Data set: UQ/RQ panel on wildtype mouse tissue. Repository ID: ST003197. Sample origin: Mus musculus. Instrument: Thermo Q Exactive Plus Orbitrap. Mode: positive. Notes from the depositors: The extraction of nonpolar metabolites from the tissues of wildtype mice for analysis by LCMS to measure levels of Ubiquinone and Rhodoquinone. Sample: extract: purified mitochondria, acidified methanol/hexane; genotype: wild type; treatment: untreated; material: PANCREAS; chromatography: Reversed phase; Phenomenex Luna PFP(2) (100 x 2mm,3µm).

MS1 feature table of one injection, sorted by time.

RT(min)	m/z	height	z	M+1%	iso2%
4.68	935.758	5.3e4	-	-	-
4.68	840.550	4.3e4	-	-	-
4.68	894.723	4.3e4	-	-	-
4.69	872.721	1.0e5	-	-	-
4.69	766.534	9.8e4	-	-	-
4.69	920.722	8.6e4	1	80	-
4.69	748.545	5.9e4	-	-	-
4.69	948.737	4.3e4	-	-	-
4.69	842.512	3.7e4	-	-	-
4.69	643.369	3.4e4	-	-	-
4.69	980.793	3.4e4	-	-	-
4.69	614.478	3.2e4	-	-	-
4.70	776.560	9.4e4	-	-	-
4.70	811.350	6.1e4	-	-	-
4.70	712.527	4.2e4	-	-	-
4.71	664.018	1.0e5	-	-	-
4.71	649.431	9.1e4	-	-	-
4.71	766.381	7.0e4	-	-	-
4.71	773.584	3.6e4	-	-	-
4.71	765.382	3.6e4	-	-	-
4.71	608.293	3.1e4	-	-	-
4.71	796.375	8.0e4	-	-	-
4.71	850.381	4.2e4	-	-	-
4.71	670.412	3.3e4	-	-	-
4.72	663.957	9.9e4	-	-	-
4.72	681.677	9.0e4	-	-	-
4.72	681.287	8.4e4	-	-	-
4.72	708.766	7.7e4	-	-	-
4.72	830.697	7.3e4	-	-	-
4.72	694.492	7.0e4	-	-	-
4.72	606.384	7.0e4	-	-	-
4.72	784.570	6.9e4	-	-	-
4.72	608.497	5.8e4	-	-	-
4.72	758.598	4.8e4	-	-	-
4.72	666.343	4.2e4	-	-	-
4.72	713.436	3.7e4	-	-	-
4.73	706.498	8.8e4	-	-	-
4.74	730.422	9.7e4	-	-	-
4.74	907.713	8.0e4	-	-	-
4.76	658.603	9.0e4	1	50	23
4.76	633.585	8.7e4	1	35	-
4.76	600.558	8.5e4	1	52	-
4.76	845.642	7.4e4	-	-	-
4.76	747.575	5.3e4	-	-	-
4.76	863.628	5.3e4	-	-	-
4.76	858.672	4.7e4	-	-	-
4.76	699.591	4.4e4	-	-	-
4.76	872.680	4.4e4	-	-	-
4.76	818.704	3.4e4	-	-	-
4.77	679.452	1.1e5	-	-	-
4.77	613.476	5.8e4	-	-	-
4.77	614.483	4.8e4	-	-	-
4.77	716.639	3.8e4	-	-	-
4.77	652.631	3.7e4	-	-	-
4.77	701.531	3.3e4	-	-	-
4.78	930.729	8.3e4	-	-	-
4.78	893.727	6.5e4	-	-	-
4.78	722.658	5.5e4	1	44	-
4.78	746.571	4.6e4	-	-	-
4.78	778.703	4.6e4	-	-	-
4.78	820.744	4.0e4	-	-	-
4.78	897.737	4.0e4	1	48	59
4.78	753.511	3.9e4	-	-	-
4.78	822.736	3.8e4	-	-	-
4.78	757.640	3.5e4	-	-	-
4.78	635.467	3.3e4	-	-	-
4.79	625.478	6.0e4	1	65	-
4.79	748.537	5.5e4	-	-	-
4.79	702.535	4.0e4	-	-	-
4.79	797.475	3.5e4	-	-	-
4.79	799.672	3.3e4	-	-	-
4.79	820.723	3.1e4	1	68	-
4.80	646.388	7.5e4	-	-	-
4.80	646.839	7.1e4	-	-	-
4.80	628.388	6.5e4	-	-	-
4.80	628.820	5.8e4	-	-	-
4.80	901.752	5.1e4	-	-	-
4.80	689.518	4.1e4	-	-	-
4.80	669.413	3.9e4	1	34	-
4.80	770.645	3.8e4	-	-	-
4.80	742.488	3.7e4	-	-	-
4.80	840.528	3.6e4	-	-	-
4.80	913.725	3.5e4	-	-	-
4.80	874.736	3.3e4	1	68	-
4.80	808.732	3.1e4	-	-	-
4.80	693.667	3.1e4	-	-	-
4.81	666.639	9.9e4	1	42	-
4.81	694.620	8.9e4	1	46	-
4.81	817.457	6.4e4	-	-	-
4.81	703.538	6.4e4	-	-	-
4.81	791.538	5.8e4	-	-	-
4.81	749.538	4.6e4	-	-	-
4.81	750.675	3.9e4	-	-	-
4.81	742.641	3.4e4	-	-	-
4.81	768.649	3.1e4	-	-	-
4.82	677.466	9.9e4	-	-	-
4.82	607.532	8.5e4	-	-	-
4.82	694.493	6.9e4	-	-	-
4.82	830.658	5.4e4	-	-	-
4.82	806.731	5.0e4	-	-	-
4.82	705.513	4.8e4	-	-	-
4.82	698.602	4.4e4	-	-	-
4.82	766.704	3.5e4	-	-	-
4.82	738.657	3.1e4	-	-	-
4.83	848.744	6.6e4	-	-	-
4.83	704.530	4.3e4	-	-	-
4.83	856.701	4.2e4	1	87	-
4.83	743.637	3.9e4	-	-	-
4.85	615.568	9.3e4	-	-	-
4.85	644.497	5.4e4	-	-	-
4.85	640.598	5.1e4	1	56	-
4.85	744.592	4.8e4	-	-	-
4.85	920.684	4.2e4	-	-	-
4.85	680.609	3.1e4	-	-	-
4.86	944.739	9.3e4	1	64	41
4.86	842.679	7.3e4	1	72	-
4.86	837.549	6.1e4	-	-	-
4.86	860.656	5.7e4	-	-	-
4.86	877.624	5.1e4	-	-	-
4.86	972.770	4.0e4	1	67	-
4.86	873.676	3.9e4	-	-	-
4.87	730.664	4.8e4	-	-	-
4.87	906.697	3.6e4	-	-	-
4.87	660.492	3.6e4	-	-	-
4.87	840.553	3.3e4	-	-	-
4.88	795.610	5.5e4	-	-	-
4.88	632.631	5.0e4	-	-	-
4.88	713.625	3.6e4	-	-	-
4.88	870.687	3.4e4	-	-	-
4.88	659.474	3.2e4	-	-	-
4.89	790.634	1.0e5	-	-	-
4.89	712.613	4.6e4	-	-	-
4.89	838.558	4.0e4	-	-	-
4.89	892.666	3.1e4	-	-	-
4.90	758.601	4.4e4	-	-	-
4.90	703.548	3.9e4	-	-	-
4.90	757.555	3.5e4	-	-	-
4.91	812.615	9.7e4	-	-	-
4.91	752.516	9.0e4	-	-	-
4.91	794.609	8.0e4	-	-	-
4.91	865.618	7.9e4	-	-	-
4.91	780.575	3.7e4	-	-	-
4.91	606.597	3.2e4	-	-	-
4.92	642.617	9.8e4	1	42	20
4.92	813.630	6.1e4	-	-	-
4.92	605.529	4.9e4	-	-	-
4.92	717.552	4.0e4	-	-	-
4.92	688.523	3.7e4	-	-	-
4.92	853.479	3.1e4	-	-	-
4.93	844.644	8.0e4	-	-	-
4.93	814.640	5.2e4	-	-	-
4.93	830.677	4.9e4	-	-	-
4.93	958.756	4.6e4	1	77	-
4.93	682.618	4.0e4	1	56	-
4.94	708.659	3.1e4	-	-	-
4.95	686.641	6.9e4	-	-	-
4.95	764.701	3.0e4	-	-	-
4.96	790.618	7.1e4	-	-	-
4.96	940.755	4.0e4	1	84	-
4.96	642.511	3.2e4	1	52	-
4.97	686.399	6.8e4	-	-	-
4.97	718.669	5.8e4	-	-	-
4.97	664.659	5.0e4	-	-	-
4.97	888.663	3.6e4	1	67	-
4.97	920.802	3.1e4	-	-	-
4.99	809.601	4.9e4	-	-	-
4.99	778.716	3.2e4	-	-	-
4.99	797.134	3.0e4	-	-	-
5.00	831.582	9.9e4	-	-	-
5.00	726.626	5.5e4	-	-	-
5.00	621.452	4.4e4	-	-	-
5.00	769.676	3.6e4	-	-	-
5.00	678.640	3.2e4	1	53	-
5.00	910.702	3.2e4	-	-	-
5.01	832.586	8.7e4	-	-	-
5.01	631.111	5.7e4	-	-	-
5.01	731.580	4.8e4	-	-	-
5.01	796.661	4.5e4	-	-	-
5.01	776.717	3.8e4	-	-	-
5.02	801.478	5.3e4	1	53	-
5.02	955.720	4.5e4	2	70	-
5.02	800.472	4.5e4	-	-	-
5.02	776.574	3.7e4	-	-	-
5.02	735.697	3.5e4	-	-	-
5.02	632.103	3.5e4	-	-	-
5.02	708.659	3.3e4	-	-	-
5.03	752.525	1.0e5	1	40	-
5.03	617.594	9.9e4	-	-	-
5.03	648.404	8.4e4	-	-	-
5.03	751.549	8.3e4	-	-	-
5.03	648.855	8.3e4	1	46	-
5.03	634.455	7.9e4	1	28	-
5.03	972.767	7.5e4	-	-	-
5.03	836.545	6.6e4	-	-	-
5.03	642.603	6.5e4	1	59	-
5.03	977.719	5.7e4	-	-	-
5.03	630.402	5.4e4	-	-	-
5.03	796.541	5.2e4	-	-	-
5.03	787.595	4.9e4	-	-	-
5.03	748.553	4.6e4	-	-	-
5.03	799.472	4.1e4	-	-	-
5.03	705.541	3.9e4	-	-	-
5.03	826.150	3.5e4	-	-	-
5.03	974.778	3.5e4	-	-	-
5.03	876.788	3.2e4	-	-	-
5.03	927.750	3.1e4	-	-	-
5.04	728.572	9.5e4	1	30	-
5.04	750.541	8.8e4	-	-	-
5.04	772.635	5.6e4	-	-	-
5.04	745.596	5.4e4	-	-	-
5.04	732.556	5.3e4	-	-	-
5.04	825.667	4.1e4	-	-	-
5.04	764.724	4.1e4	-	-	-
5.04	679.483	3.5e4	-	-	-
5.04	907.646	3.4e4	-	-	-
5.04	706.672	3.3e4	-	-	-
5.05	746.589	5.2e4	-	-	-
5.05	741.648	4.6e4	-	-	-
5.05	895.727	3.7e4	-	-	-
5.05	869.721	3.4e4	-	-	-
5.05	793.700	3.4e4	-	-	-
5.06	792.679	8.6e4	-	-	-
5.06	766.663	7.5e4	1	55	40
5.06	771.612	5.4e4	-	-	-
5.07	797.644	9.1e4	-	-	-
5.07	615.623	5.9e4	-	-	-
5.07	856.695	4.4e4	-	-	-
5.07	732.674	4.0e4	1	62	-
5.07	774.576	4.0e4	-	-	-
5.07	902.675	3.8e4	-	-	-
5.07	806.750	3.8e4	-	-	-
5.07	704.522	3.6e4	-	-	-
5.07	857.686	3.5e4	-	-	-
5.08	740.644	5.6e4	-	-	-
5.08	883.694	4.4e4	2	64	-
5.08	884.712	3.5e4	-	-	-
5.09	795.631	4.2e4	-	-	-
5.09	716.539	3.9e4	1	42	-
5.09	669.427	3.4e4	-	-	-
5.09	734.689	3.2e4	-	-	-
5.10	796.651	1.1e5	-	-	-
5.12	838.618	8.5e4	1	57	-
5.12	860.670	5.2e4	-	-	-
5.12	815.673	4.8e4	-	-	-
5.12	861.673	4.5e4	-	-	-
5.12	688.520	4.2e4	-	-	-
5.12	770.661	3.9e4	-	-	-
5.12	819.598	3.4e4	1	67	-
5.12	775.584	3.4e4	-	-	-
5.12	926.773	3.1e4	-	-	-
5.13	698.562	1.1e5	-	-	-
5.13	732.545	3.9e4	-	-	-
5.13	896.724	3.6e4	-	-	-
5.14	668.638	7.3e4	-	-	-
5.14	912.722	5.0e4	2	57	-
5.14	792.559	3.8e4	-	-	-
5.15	868.676	3.4e4	-	-	-
5.15	669.651	3.1e4	-	-	-
5.16	867.658	5.7e4	-	-	-
5.16	688.643	4.4e4	-	-	-
5.17	916.693	6.4e4	1	91	-
5.17	941.741	3.5e4	2	63	-
5.17	689.647	3.2e4	-	-	-
5.18	727.562	5.6e4	-	-	-
5.18	749.548	4.8e4	-	-	-
5.18	672.519	3.8e4	-	-	-
5.18	677.613	3.6e4	-	-	-
5.18	641.586	3.5e4	-	-	-
5.18	930.734	3.4e4	-	-	-
5.18	635.470	3.1e4	-	-	-
5.19	684.636	6.0e4	1	67	-
5.21	916.680	5.2e4	-	-	-
5.23	970.755	4.2e4	1	71	-
5.23	837.542	3.5e4	-	-	-
5.23	740.536	3.1e4	-	-	-
5.25	713.647	3.7e4	-	-	-
5.26	848.770	3.8e4	1	53	51
5.26	870.737	3.8e4	-	-	-
5.26	871.729	3.4e4	-	-	-
5.27	817.464	6.4e4	-	-	-
5.27	768.683	4.7e4	-	-	-
5.27	600.614	4.1e4	-	-	-
5.27	796.525	3.7e4	-	-	-
5.27	799.650	3.5e4	-	-	-
5.28	768.675	5.1e4	1	76	27
5.28	901.754	3.6e4	-	-	-
5.28	794.714	3.5e4	1	80	-
5.30	949.694	3.3e4	1	69	-
5.32	666.696	8.4e4	1	50	-
5.32	944.739	6.5e4	1	80	35
5.32	655.601	4.4e4	-	-	-
5.33	840.534	3.4e4	-	-	-
5.33	642.505	3.4e4	1	58	-
5.34	631.553	9.9e4	-	-	-
5.34	686.401	6.4e4	-	-	-
5.34	680.660	6.1e4	1	49	-
5.34	894.694	5.7e4	-	-	-
5.34	814.655	4.9e4	-	-	-
5.36	698.646	9.4e4	-	-	-
5.37	780.602	4.6e4	1	66	-
5.37	900.769	3.9e4	1	77	-
5.37	611.618	3.6e4	-	-	-
5.38	705.132	4.5e4	1	63	66
5.39	621.444	4.5e4	-	-	-
5.39	796.657	3.8e4	-	-	-
5.40	746.557	4.6e4	-	-	-
5.40	952.715	4.6e4	-	-	-
5.40	787.608	4.3e4	-	-	-
5.40	816.604	4.3e4	1	55	-
5.40	731.594	3.3e4	-	-	-
5.41	726.594	8.9e4	1	61	23
5.41	732.557	4.1e4	-	-	-
5.41	650.873	3.7e4	1	56	-
5.41	813.636	3.6e4	-	-	-
5.42	647.422	1.1e5	1	45	26
5.42	744.535	7.6e4	1	58	-
5.42	695.443	4.7e4	1	40	-
5.42	688.616	4.5e4	1	60	30
5.42	623.378	3.7e4	1	26	-
5.42	802.480	3.7e4	-	-	-
5.42	869.718	3.7e4	-	-	-
5.42	898.744	3.4e4	-	-	-
5.42	953.704	3.1e4	-	-	-
5.43	730.571	8.7e4	-	-	-
5.43	896.715	8.1e4	1	72	-
5.43	743.536	7.5e4	-	-	-
5.43	650.418	4.6e4	1	46	-
5.43	695.705	4.5e4	-	-	-
5.43	632.416	3.1e4	1	45	-
5.44	742.538	5.9e4	-	-	-
5.44	796.543	4.2e4	1	43	80
5.44	901.662	3.9e4	-	-	-
5.44	774.591	3.7e4	-	-	-
5.44	837.553	3.1e4	-	-	-
5.45	801.484	3.7e4	-	-	-
5.45	785.568	3.1e4	-	-	-
5.47	722.602	8.8e4	-	-	-
5.47	744.672	5.1e4	1	60	-
5.48	817.457	4.5e4	-	-	-
5.48	828.700	4.2e4	-	-	-
5.48	687.399	3.0e4	-	-	-
5.49	808.571	3.1e4	-	-	-
5.50	864.693	7.9e4	-	-	-
5.50	972.769	7.4e4	1	73	30
5.50	882.738	4.9e4	-	-	-
5.50	887.683	3.1e4	-	-	-
5.51	977.721	4.5e4	1	71	-
5.51	655.496	3.7e4	-	-	-
5.52	740.598	4.0e4	-	-	-
5.53	790.614	5.0e4	-	-	-
5.54	642.510	3.4e4	-	-	-
5.58	658.509	3.2e4	-	-	-
5.59	840.691	4.8e4	-	-	-
5.59	746.580	3.4e4	1	38	-
5.59	798.657	3.1e4	-	-	-
5.60	645.492	3.5e4	-	-	-
5.62	672.527	4.6e4	-	-	-
5.63	600.471	5.2e4	-	-	-
5.63	688.522	4.5e4	-	-	-
5.63	841.693	4.1e4	-	-	-
5.64	752.514	6.6e4	-	-	-
5.64	686.645	4.4e4	1	44	-
5.65	614.484	3.8e4	-	-	-
5.68	894.734	6.9e4	1	74	-
5.69	892.706	7.5e4	1	90	-
5.69	842.701	4.9e4	-	-	-
5.71	796.660	5.8e4	-	-	-
5.71	611.632	3.5e4	-	-	-
5.72	897.745	3.9e4	-	-	-
5.73	686.403	6.1e4	-	-	-
5.73	611.617	3.8e4	-	-	-
5.73	837.566	3.3e4	-	-	-
5.73	843.714	3.2e4	-	-	-
5.74	634.455	8.0e4	-	-	-
5.74	852.632	6.3e4	1	62	-
5.74	790.623	5.4e4	-	-	-
5.74	845.729	4.0e4	-	-	-
5.74	757.563	3.6e4	-	-	-
5.75	621.631	9.5e4	-	-	-
5.75	832.583	3.6e4	-	-	-
5.76	647.420	5.7e4	1	58	-
5.77	692.695	6.8e4	1	53	22
5.77	697.651	5.1e4	1	46	-
5.77	679.482	3.8e4	-	-	-
5.77	675.664	3.3e4	1	64	29
5.78	622.634	5.1e4	1	28	-
5.79	792.568	3.4e4	-	-	-
5.81	856.728	4.8e4	1	55	-
5.82	843.706	3.6e4	-	-	-
5.83	686.392	5.1e4	-	-	-
5.83	780.583	3.3e4	-	-	-
5.83	792.562	3.0e4	-	-	-
5.84	856.734	4.4e4	-	-	-
5.84	835.587	4.1e4	-	-	-
5.84	839.775	3.2e4	-	-	-
5.86	611.619	3.4e4	-	-	-
5.87	679.681	6.6e4	-	-	-
5.89	660.668	8.5e4	1	51	-
5.89	946.784	5.7e4	1	61	57
5.89	776.749	5.2e4	1	56	23
